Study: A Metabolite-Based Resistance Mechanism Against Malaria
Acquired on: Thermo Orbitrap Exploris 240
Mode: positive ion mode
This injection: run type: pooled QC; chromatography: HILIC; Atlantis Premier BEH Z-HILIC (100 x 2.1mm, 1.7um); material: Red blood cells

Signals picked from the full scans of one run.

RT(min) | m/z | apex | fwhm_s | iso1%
13.54 | 262.1393 | 1.4e5 | 10 | -
13.54 | 892.2333 | 7.6e4 | 11 | -
13.54 | 262.9065 | 7.3e4 | 13 | -
13.55 | 846.6096 | 1.1e5 | 18 | -
13.55 | 798.4199 | 7.6e4 | 22 | -
13.58 | 349.2075 | 1.3e5 | 6 | -
13.58 | 364.0647 | 7.3e4 | 17 | -
13.61 | 489.1138 | 6.2e5 | 6 | 16
13.61 | 757.4011 | 2.1e5 | 20 | -
13.61 | 840.5547 | 8.3e4 | 10 | -
13.61 | 841.8325 | 7.7e4 | 9 | -
13.61 | 798.4726 | 7.4e4 | 4 | -
13.63 | 337.1712 | 4.0e5 | 11 | 16
13.63 | 757.4511 | 2.9e5 | 8 | -
13.63 | 846.9437 | 1.2e5 | 6 | -
13.63 | 888.1734 | 7.1e4 | 10 | -
13.64 | 799.1585 | 1.7e5 | 6 | -
13.64 | 896.7621 | 1.0e5 | 17 | -
13.66 | 838.8857 | 1.2e5 | 6 | -
13.66 | 893.4708 | 9.5e4 | 12 | -
13.66 | 842.7219 | 8.3e4 | 10 | -
13.67 | 374.3007 | 1.3e5 | 10 | -
13.67 | 893.1761 | 1.3e5 | 14 | -
13.67 | 273.0366 | 1.1e5 | 18 | -
13.67 | 891.9399 | 1.0e5 | 8 | -
13.67 | 799.1052 | 1.0e5 | 6 | -
13.67 | 842.9442 | 9.1e4 | 10 | -
13.67 | 237.0155 | 7.6e4 | 12 | -
13.69 | 841.6673 | 4.2e5 | 6 | -
13.69 | 896.5859 | 1.5e5 | 11 | -
13.69 | 896.5261 | 1.5e5 | 5 | -
13.69 | 840.2225 | 1.3e5 | 8 | -
13.69 | 721.1908 | 9.6e4 | 5 | -
13.69 | 219.0049 | 8.7e4 | 15 | -
13.69 | 797.5812 | 8.0e4 | 19 | -
13.71 | 351.2055 | 4.8e5 | 6 | 14
13.71 | 896.4091 | 1.4e5 | 15 | -
13.71 | 174.1598 | 1.1e5 | 11 | -
13.71 | 218.2223 | 1.1e5 | 18 | -
13.71 | 796.3152 | 9.8e4 | 12 | -
13.71 | 798.3673 | 8.9e4 | 8 | -
13.71 | 839.3300 | 7.3e4 | 10 | -
13.72 | 890.4698 | 4.6e5 | 5 | -
13.72 | 892.0573 | 1.5e5 | 8 | -
13.72 | 838.7207 | 1.3e5 | 6 | 50
13.72 | 840.6097 | 1.2e5 | 23 | -
13.72 | 896.7055 | 1.2e5 | 8 | -
13.72 | 723.2878 | 1.0e5 | 28 | -
13.72 | 796.1578 | 8.2e4 | 7 | -
13.72 | 805.5296 | 7.3e4 | 6 | -
13.72 | 758.3993 | 7.3e4 | 8 | -
13.74 | 129.1384 | 3.5e5 | 7 | -
13.74 | 759.2508 | 1.2e5 | 13 | -
13.74 | 798.1581 | 7.7e4 | 8 | -
13.74 | 846.9975 | 7.0e4 | 15 | -
13.75 | 357.2160 | 3.6e5 | 5 | -
13.75 | 843.7237 | 2.2e5 | 8 | -
13.75 | 757.0505 | 2.2e5 | 11 | -
13.75 | 842.4997 | 2.1e5 | 7 | -
13.75 | 896.3494 | 1.8e5 | 6 | -
13.75 | 844.0017 | 1.6e5 | 9 | -
13.75 | 891.3537 | 1.5e5 | 6 | -
13.75 | 483.1220 | 1.4e5 | 6 | -
13.75 | 840.1646 | 1.4e5 | 6 | -
13.75 | 893.5890 | 1.2e5 | 7 | -
13.75 | 891.7058 | 1.1e5 | 7 | -
13.75 | 275.0375 | 1.1e5 | 9 | -
13.75 | 888.8779 | 1.0e5 | 9 | -
13.75 | 838.6635 | 8.7e4 | 18 | -
13.75 | 844.6093 | 8.3e4 | 12 | -
13.75 | 838.6098 | 8.3e4 | 8 | 71
13.75 | 839.6638 | 8.2e4 | 17 | -
13.75 | 401.1101 | 7.6e4 | 6 | -
13.75 | 839.0528 | 7.5e4 | 22 | -
13.75 | 887.3508 | 7.4e4 | 7 | -
13.75 | 844.8295 | 7.1e4 | 14 | -
13.77 | 203.2227 | 4.4e5 | 6 | -
13.77 | 117.0737 | 2.3e5 | 7 | -
13.77 | 147.1620 | 1.9e5 | 7 | -
13.77 | 134.0940 | 1.4e5 | 6 | -
13.77 | 265.1867 | 1.2e5 | 5 | -
13.77 | 138.1137 | 1.2e5 | 6 | -
13.77 | 133.1004 | 1.1e5 | 5 | -
13.77 | 112.1119 | 1.1e5 | 7 | -
13.77 | 373.0143 | 1.0e5 | 13 | -
13.77 | 385.1452 | 9.4e4 | 6 | -
13.77 | 723.3357 | 8.2e4 | 13 | -
13.77 | 794.5779 | 7.7e4 | 10 | -
13.77 | 177.0607 | 7.0e4 | 7 | -
13.78 | 891.1173 | 3.5e5 | 6 | -
13.78 | 893.2940 | 2.4e5 | 10 | -
13.78 | 841.7786 | 2.2e5 | 6 | -
13.78 | 840.5544 | 1.8e5 | 7 | -
13.78 | 797.5284 | 1.8e5 | 8 | -
13.78 | 857.2673 | 1.7e5 | 6 | -
13.78 | 799.4745 | 1.6e5 | 19 | -
13.78 | 891.4101 | 1.2e5 | 6 | 86
13.78 | 888.4105 | 1.2e5 | 12 | -
13.78 | 842.1110 | 1.1e5 | 6 | -
13.78 | 896.2919 | 1.0e5 | 7 | -
13.78 | 155.0788 | 8.9e4 | 8 | -
13.78 | 800.2095 | 8.6e4 | 8 | -
13.78 | 891.5845 | 7.9e4 | 6 | -
13.80 | 888.4670 | 1.1e5 | 3 | -
13.80 | 723.1445 | 1.1e5 | 9 | -
13.80 | 887.9973 | 1.1e5 | 10 | -
13.80 | 74.0978 | 7.0e4 | 6 | -
13.81 | 723.2387 | 1.2e5 | 4 | -
13.81 | 892.8792 | 1.0e5 | 18 | 72
13.81 | 837.9969 | 1.0e5 | 6 | -
13.81 | 850.5023 | 1.0e5 | 8 | -
13.81 | 837.7753 | 9.2e4 | 5 | 81
13.81 | 797.9470 | 8.0e4 | 10 | -
13.81 | 893.6467 | 8.0e4 | 5 | -
13.83 | 850.3346 | 1.2e5 | 7 | -
13.83 | 893.5310 | 7.3e4 | 9 | -
13.88 | 842.9443 | 7.1e4 | 8 | -
13.88 | 793.9428 | 7.0e4 | 6 | -
13.89 | 842.6662 | 1.7e5 | 6 | -
13.89 | 374.3007 | 1.1e5 | 33 | -
13.89 | 721.4306 | 1.1e5 | 8 | -
13.89 | 842.6114 | 9.8e4 | 5 | -
13.89 | 844.4418 | 9.4e4 | 5 | -
13.89 | 844.2188 | 8.6e4 | 6 | -
13.89 | 888.0565 | 7.7e4 | 18 | -
13.89 | 837.2169 | 7.4e4 | 14 | -
13.91 | 840.6106 | 1.8e5 | 4 | -
13.91 | 347.1668 | 1.7e5 | 6 | -
13.91 | 796.3151 | 1.6e5 | 5 | -
13.91 | 688.5473 | 1.0e5 | 16 | -
13.91 | 794.8413 | 9.9e4 | 10 | -
13.91 | 798.5254 | 9.6e4 | 10 | -
13.91 | 794.1541 | 7.4e4 | 19 | -
13.92 | 796.2628 | 1.5e5 | 22 | -
13.92 | 721.2392 | 1.4e5 | 20 | -
13.94 | 891.6462 | 1.7e5 | 4 | -
13.94 | 185.0763 | 1.5e5 | 68 | -
13.94 | 798.2637 | 1.4e5 | 9 | -
13.94 | 779.5175 | 1.1e5 | 7 | -
13.94 | 842.1095 | 1.0e5 | 6 | -
13.94 | 794.6301 | 9.4e4 | 16 | -
13.94 | 758.5003 | 7.7e4 | 8 | -
13.94 | 844.2749 | 7.4e4 | 13 | -
13.94 | 805.5289 | 7.2e4 | 11 | -
13.97 | 194.1171 | 3.3e5 | 79 | -
13.97 | 759.2505 | 1.1e5 | 9 | -
13.97 | 892.5273 | 7.8e4 | 12 | -
13.97 | 840.7225 | 7.6e4 | 7 | -
13.98 | 841.6674 | 3.5e5 | 10 | -
13.98 | 335.1920 | 2.7e5 | 6 | -
13.98 | 840.7793 | 1.4e5 | 6 | -
13.98 | 842.8877 | 1.4e5 | 9 | -
13.98 | 846.6653 | 1.3e5 | 10 | -
13.98 | 840.1657 | 1.1e5 | 10 | -
13.98 | 794.7886 | 9.3e4 | 10 | -
13.98 | 857.5687 | 9.0e4 | 9 | -
13.98 | 798.4726 | 8.3e4 | 9 | -
13.98 | 142.9478 | 7.2e4 | 34 | -
13.98 | 688.5016 | 7.2e4 | 10 | -
14.00 | 796.7896 | 2.9e5 | 15 | -
14.00 | 756.4503 | 1.1e5 | 30 | -
14.00 | 798.3155 | 1.1e5 | 16 | -
14.00 | 839.6089 | 1.1e5 | 6 | -
14.00 | 838.6099 | 1.1e5 | 16 | -
14.00 | 798.9998 | 9.9e4 | 18 | -
14.00 | 805.6859 | 9.3e4 | 6 | -
14.00 | 758.6520 | 9.3e4 | 8 | -
14.00 | 794.0497 | 9.2e4 | 19 | -
14.00 | 757.6521 | 8.7e4 | 5 | -
14.01 | 447.0669 | 6.3e5 | 6 | 13
14.01 | 319.1606 | 2.6e5 | 7 | -
14.01 | 805.5825 | 1.6e5 | 5 | -
14.01 | 324.0585 | 1.3e5 | 6 | -
14.01 | 850.4456 | 9.0e4 | 12 | -
14.01 | 894.7020 | 7.8e4 | 6 | -
14.01 | 848.8308 | 7.5e4 | 20 | -
14.01 | 756.4991 | 7.1e4 | 6 | -
14.03 | 889.9401 | 1.8e5 | 10 | -
14.03 | 799.9980 | 1.1e5 | 18 | -
14.03 | 839.4972 | 1.1e5 | 6 | -
14.03 | 794.6828 | 1.1e5 | 6 | -
14.03 | 843.2203 | 9.7e4 | 6 | -
14.03 | 805.6348 | 9.4e4 | 12 | -
14.03 | 891.4692 | 9.1e4 | 6 | -
14.03 | 894.1141 | 9.0e4 | 10 | -
14.03 | 890.0565 | 9.0e4 | 10 | -
14.03 | 892.2350 | 8.6e4 | 15 | -
14.03 | 844.1105 | 7.8e4 | 10 | -
14.03 | 850.5018 | 7.5e4 | 5 | -
14.05 | 843.9445 | 1.6e5 | 6 | -
14.05 | 889.5853 | 1.4e5 | 9 | -
14.06 | 840.4993 | 1.9e5 | 14 | -
14.06 | 891.7058 | 9.7e4 | 21 | -
14.06 | 794.8936 | 7.7e4 | 17 | -
14.08 | 844.4970 | 1.7e5 | 4 | -
14.08 | 798.1049 | 1.1e5 | 6 | -
14.08 | 893.9355 | 1.0e5 | 28 | -
14.08 | 841.9994 | 1.0e5 | 12 | -
14.08 | 721.0487 | 9.7e4 | 15 | -
14.08 | 839.6648 | 8.1e4 | 15 | -
14.08 | 894.1696 | 7.9e4 | 9 | -
14.09 | 323.0656 | 8.9e4 | 5 | -
14.09 | 852.1379 | 7.6e4 | 20 | -
14.09 | 893.7051 | 7.3e4 | 8 | -
14.11 | 844.9425 | 1.3e5 | 5 | -
14.11 | 890.1769 | 1.0e5 | 5 | -
14.14 | 608.0878 | 3.2e5 | 8 | 21
14.14 | 892.3514 | 1.3e5 | 28 | -
14.14 | 630.0696 | 1.1e5 | 6 | -
14.14 | 843.1091 | 1.0e5 | 6 | -
14.14 | 844.3855 | 9.9e4 | 17 | -
14.14 | 721.0003 | 8.3e4 | 6 | -
14.14 | 842.9448 | 8.2e4 | 5 | -
14.14 | 840.1667 | 7.9e4 | 5 | -
14.14 | 251.1849 | 7.6e4 | 308 | -
14.15 | 799.1053 | 3.0e5 | 4 | -
14.15 | 798.5788 | 1.7e5 | 6 | -
14.15 | 797.8943 | 1.5e5 | 6 | -
14.15 | 844.6619 | 1.2e5 | 25 | -
14.15 | 891.7636 | 9.8e4 | 18 | 65
14.15 | 759.1512 | 9.8e4 | 18 | -
14.15 | 844.2196 | 9.2e4 | 8 | -
14.15 | 797.6335 | 8.4e4 | 5 | -
14.15 | 802.2613 | 8.3e4 | 7 | -
14.15 | 800.2072 | 8.1e4 | 6 | -
14.15 | 848.8854 | 7.0e4 | 6 | -
14.17 | 891.5855 | 1.6e5 | 6 | -
14.17 | 794.1017 | 1.2e5 | 11 | -
14.17 | 838.3861 | 1.2e5 | 7 | -
14.17 | 888.3504 | 1.2e5 | 8 | -
14.17 | 802.1548 | 1.1e5 | 11 | -
14.17 | 206.0549 | 1.1e5 | 76 | -
14.17 | 892.8791 | 1.1e5 | 18 | -
14.17 | 850.5592 | 1.0e5 | 12 | -
14.17 | 888.4090 | 9.9e4 | 22 | -
14.17 | 805.6346 | 9.2e4 | 6 | -
14.17 | 795.5250 | 8.5e4 | 13 | -
14.17 | 779.5177 | 8.0e4 | 10 | -
14.18 | 896.6433 | 1.6e5 | 12 | -
14.18 | 846.8321 | 1.5e5 | 7 | -
14.18 | 798.2107 | 1.3e5 | 13 | -
14.18 | 887.9960 | 1.2e5 | 12 | -
14.18 | 894.3489 | 1.1e5 | 13 | 64
14.18 | 779.6086 | 9.6e4 | 15 | -
14.18 | 291.1294 | 8.8e4 | 6 | -
14.18 | 890.2927 | 8.6e4 | 8 | -
14.18 | 846.5533 | 8.5e4 | 10 | -
14.20 | 319.1606 | 3.2e5 | 6 | -
14.20 | 841.8345 | 1.6e5 | 8 | -
14.20 | 805.7406 | 1.2e5 | 12 | -
14.20 | 758.3504 | 1.1e5 | 16 | -
14.20 | 794.6823 | 9.9e4 | 6 | -
14.20 | 797.8416 | 9.5e4 | 5 | -
14.20 | 837.2190 | 8.0e4 | 10 | -
14.20 | 839.7762 | 8.0e4 | 12 | -
14.20 | 756.3991 | 7.3e4 | 16 | -
14.21 | 891.3525 | 2.1e5 | 10 | -
14.21 | 797.5283 | 1.9e5 | 7 | -
14.21 | 838.1079 | 1.8e5 | 14 | -
14.21 | 794.9458 | 1.6e5 | 8 | -
14.21 | 850.3361 | 1.6e5 | 18 | -
14.21 | 723.3830 | 1.4e5 | 9 | -
14.21 | 896.2895 | 9.3e4 | 15 | -
14.21 | 794.0496 | 8.3e4 | 6 | -
14.21 | 462.1936 | 7.2e4 | 5 | -
14.23 | 799.6326 | 1.6e5 | 5 | -
14.23 | 843.9999 | 1.2e5 | 14 | -
14.23 | 846.6077 | 1.1e5 | 17 | -
14.23 | 839.3316 | 7.5e4 | 5 | -
14.24 | 796.4210 | 1.9e5 | 43 | -
14.24 | 888.8799 | 1.7e5 | 7 | -
14.24 | 887.9400 | 1.4e5 | 11 | -
14.24 | 842.9983 | 1.3e5 | 9 | -
14.24 | 838.7194 | 1.3e5 | 19 | -
14.24 | 857.4681 | 1.2e5 | 11 | -
14.24 | 779.6998 | 1.1e5 | 7 | -
14.24 | 894.1140 | 1.1e5 | 8 | -
14.24 | 779.7909 | 1.1e5 | 10 | -
14.24 | 723.1917 | 1.1e5 | 12 | -
14.24 | 887.4065 | 1.0e5 | 12 | -
14.24 | 882.6871 | 1.0e5 | 4 | -
14.24 | 794.1555 | 1.0e5 | 11 | -
14.24 | 889.0577 | 1.0e5 | 20 | -
14.26 | 846.9964 | 1.7e5 | 11 | -
14.26 | 857.3679 | 1.5e5 | 27 | -
14.26 | 799.6852 | 1.3e5 | 6 | -
14.26 | 885.7965 | 1.2e5 | 15 | -
14.26 | 841.9447 | 1.1e5 | 12 | -
14.26 | 882.5777 | 8.1e4 | 7 | -
14.27 | 896.7037 | 2.0e5 | 10 | -
14.27 | 839.2777 | 1.4e5 | 24 | -
14.27 | 375.3211 | 1.3e5 | 80 | -
14.27 | 797.7364 | 1.2e5 | 20 | -
14.27 | 894.2895 | 1.2e5 | 21 | -
14.27 | 848.9944 | 1.0e5 | 10 | -
14.27 | 688.5012 | 9.5e4 | 7 | -
14.27 | 441.1102 | 8.0e4 | 6 | -
14.29 | 794.7882 | 2.3e5 | 6 | -
14.29 | 842.0544 | 1.9e5 | 6 | -
14.29 | 798.9986 | 1.6e5 | 15 | -
14.29 | 896.4095 | 1.2e5 | 23 | -
14.29 | 890.1756 | 1.1e5 | 12 | -
14.29 | 838.4971 | 1.1e5 | 30 | -
14.29 | 805.7933 | 9.4e4 | 6 | -
14.29 | 845.9417 | 9.1e4 | 9 | -
14.29 | 889.5287 | 8.6e4 | 17 | -
14.29 | 793.9463 | 7.8e4 | 16 | -
14.31 | 723.2872 | 1.9e5 | 6 | -
14.31 | 885.4659 | 1.1e5 | 26 | -
14.31 | 723.1436 | 8.9e4 | 11 | -
14.31 | 844.8302 | 8.3e4 | 22 | -
14.32 | 797.4748 | 3.4e5 | 17 | -
14.32 | 890.3521 | 2.5e5 | 6 | -
14.32 | 893.4116 | 2.4e5 | 10 | -
14.32 | 798.3683 | 1.6e5 | 21 | -
14.32 | 794.8413 | 1.4e5 | 18 | -
14.32 | 779.4260 | 1.3e5 | 11 | -
14.32 | 793.8924 | 1.3e5 | 12 | -
14.32 | 798.8933 | 9.2e4 | 9 | -
14.32 | 793.9985 | 9.2e4 | 12 | -
14.32 | 797.6850 | 8.2e4 | 12 | -
14.34 | 838.1627 | 2.0e5 | 4 | -
14.34 | 850.1690 | 1.9e5 | 13 | -
14.34 | 837.3867 | 1.8e5 | 6 | -
14.34 | 838.2197 | 1.7e5 | 33 | -
14.34 | 758.4005 | 1.3e5 | 6 | -
14.34 | 837.1612 | 1.1e5 | 7 | -
14.34 | 794.2629 | 1.0e5 | 7 | -
14.34 | 759.1507 | 9.8e4 | 8 | -
14.34 | 887.1707 | 9.0e4 | 5 | -
14.34 | 889.1719 | 8.2e4 | 6 | -
14.34 | 858.2814 | 8.1e4 | 10 | -
14.35 | 799.1048 | 2.8e5 | 9 | -
14.35 | 889.9395 | 2.6e5 | 7 | -
14.35 | 759.6518 | 2.1e5 | 10 | -
14.35 | 844.3288 | 1.2e5 | 21 | -
14.35 | 858.3363 | 1.2e5 | 8 | -
14.35 | 887.2913 | 1.1e5 | 7 | -
14.35 | 889.1155 | 8.8e4 | 11 | -
14.35 | 837.9430 | 7.9e4 | 7 | 130
14.35 | 848.9390 | 7.4e4 | 18 | -
14.37 | 843.3878 | 2.2e5 | 6 | -
14.37 | 840.7222 | 2.0e5 | 8 | -
14.37 | 893.7594 | 1.0e5 | 9 | -
14.38 | 797.4222 | 6.0e5 | 14 | -
14.38 | 842.6097 | 3.3e5 | 5 | -
14.38 | 796.3162 | 2.9e5 | 6 | -
14.38 | 723.3357 | 2.1e5 | 6 | -
14.38 | 846.6633 | 1.7e5 | 13 | -
14.38 | 798.1045 | 1.6e5 | 25 | -
14.38 | 795.9994 | 1.3e5 | 20 | -
14.38 | 839.2200 | 1.2e5 | 13 | -
14.38 | 836.4419 | 8.4e4 | 16 | 84
14.38 | 721.5728 | 8.1e4 | 9 | -
14.38 | 847.4973 | 7.7e4 | 11 | -
14.38 | 886.4660 | 7.5e4 | 14 | -
14.40 | 837.2732 | 1.6e5 | 8 | -
14.40 | 837.8316 | 1.5e5 | 5 | -
14.40 | 891.5841 | 1.4e5 | 11 | -
14.40 | 794.1554 | 1.3e5 | 17 | -
14.40 | 890.1155 | 9.7e4 | 18 | -
14.40 | 799.7884 | 8.8e4 | 6 | -
14.41 | 759.3514 | 3.7e5 | 15 | -
14.41 | 846.7756 | 2.3e5 | 9 | -
14.41 | 891.9398 | 2.2e5 | 16 | -
14.41 | 794.0503 | 1.7e5 | 13 | -
14.41 | 894.4664 | 1.6e5 | 4 | -
14.43 | 794.2088 | 1.3e5 | 6 | -
14.43 | 795.9452 | 1.2e5 | 7 | -
14.43 | 261.0365 | 9.8e4 | 18 | -
14.44 | 798.0527 | 2.6e5 | 6 | -
14.44 | 840.3326 | 2.6e5 | 6 | -
14.44 | 891.6453 | 2.2e5 | 6 | -
14.44 | 798.9456 | 1.7e5 | 12 | -
14.44 | 234.1444 | 1.6e5 | 6 | -
14.44 | 687.0812 | 1.4e5 | 13 | -
14.44 | 843.2188 | 1.3e5 | 18 | -
14.44 | 837.1617 | 1.2e5 | 6 | -
14.44 | 838.3301 | 9.4e4 | 4 | -
14.46 | 844.0541 | 2.3e5 | 3 | -
14.46 | 891.8217 | 1.9e5 | 28 | -
14.46 | 840.7775 | 1.5e5 | 17 | -
14.46 | 802.4724 | 1.3e5 | 13 | -
14.46 | 848.8296 | 9.2e4 | 7 | -
14.46 | 839.9987 | 7.3e4 | 7 | -
14.47 | 892.1168 | 2.3e5 | 17 | -
14.47 | 723.3830 | 1.8e5 | 34 | -
14.47 | 888.0552 | 1.7e5 | 17 | -
14.47 | 887.3486 | 1.6e5 | 41 | -
14.47 | 800.1045 | 1.2e5 | 10 | -
14.47 | 887.5838 | 1.1e5 | 10 | -
14.47 | 885.2918 | 9.8e4 | 7 | -
14.47 | 897.8219 | 9.3e4 | 8 | -
14.47 | 283.0184 | 7.3e4 | 16 | -
14.49 | 124.0390 | 8.4e4 | 43 | -
14.50 | 843.8888 | 3.2e5 | 5 | 28
14.50 | 891.4113 | 1.6e5 | 5 | -
14.50 | 850.4468 | 1.5e5 | 6 | -
14.50 | 889.4677 | 1.5e5 | 14 | -
14.50 | 882.5197 | 1.3e5 | 7 | -
